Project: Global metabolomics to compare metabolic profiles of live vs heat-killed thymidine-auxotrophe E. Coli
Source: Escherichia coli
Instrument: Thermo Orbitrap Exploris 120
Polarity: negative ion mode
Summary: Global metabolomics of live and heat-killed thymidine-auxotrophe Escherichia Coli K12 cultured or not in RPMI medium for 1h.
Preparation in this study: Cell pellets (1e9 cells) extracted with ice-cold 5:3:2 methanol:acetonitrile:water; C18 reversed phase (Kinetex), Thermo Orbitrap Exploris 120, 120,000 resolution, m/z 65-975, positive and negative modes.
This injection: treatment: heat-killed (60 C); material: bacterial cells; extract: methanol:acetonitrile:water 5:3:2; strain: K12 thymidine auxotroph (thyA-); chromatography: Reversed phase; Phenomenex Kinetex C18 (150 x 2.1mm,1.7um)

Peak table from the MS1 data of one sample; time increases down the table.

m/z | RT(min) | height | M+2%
120.901 | 1.71 | 6.0e4 | -
275.114 | 1.71 | 2.5e5 | -
273.098 | 1.71 | 1.7e5 | -
109.041 | 1.71 | 7.0e4 | -
375.039 | 1.71 | 6.3e4 | -
375.166 | 1.71 | 5.6e4 | -
145.042 | 1.72 | 9.3e4 | -
85.029 | 1.72 | 3.8e5 | -
259.119 | 1.72 | 2.1e5 | -
257.103 | 1.72 | 1.4e5 | -
232.975 | 1.72 | 1.3e5 | -
202.051 | 1.72 | 5.3e4 | -
217.003 | 1.73 | 5.4e5 | -
261.134 | 1.73 | 4.1e5 | -
143.916 | 1.73 | 1.9e5 | -
135.045 | 1.73 | 1.8e5 | -
213.012 | 1.73 | 9.2e4 | -
215.012 | 1.73 | 5.9e4 | -
218.960 | 1.73 | 5.6e4 | -
657.326 | 1.73 | 5.2e4 | -
185.028 | 1.73 | 1.9e5 | -
222.956 | 1.73 | 1.2e5 | -
141.017 | 1.73 | 6.6e5 | -
360.239 | 1.73 | 6.0e4 | -
389.182 | 1.73 | 5.0e4 | -
172.994 | 1.73 | 4.9e4 | -
168.989 | 1.74 | 4.2e5 | -
187.010 | 1.74 | 1.2e5 | -
207.942 | 1.74 | 9.9e4 | -
256.155 | 1.74 | 6.1e4 | -
171.103 | 1.74 | 6.7e5 | -
207.012 | 1.74 | 3.4e5 | -
243.124 | 1.74 | 1.9e5 | -
178.067 | 1.74 | 1.2e5 | -
106.041 | 1.74 | 1.2e5 | -
176.950 | 1.74 | 1.1e5 | -
200.020 | 1.74 | 5.1e4 | -
145.043 | 1.75 | 4.5e5 | -
182.010 | 1.75 | 2.2e5 | -
207.106 | 1.75 | 1.6e5 | -
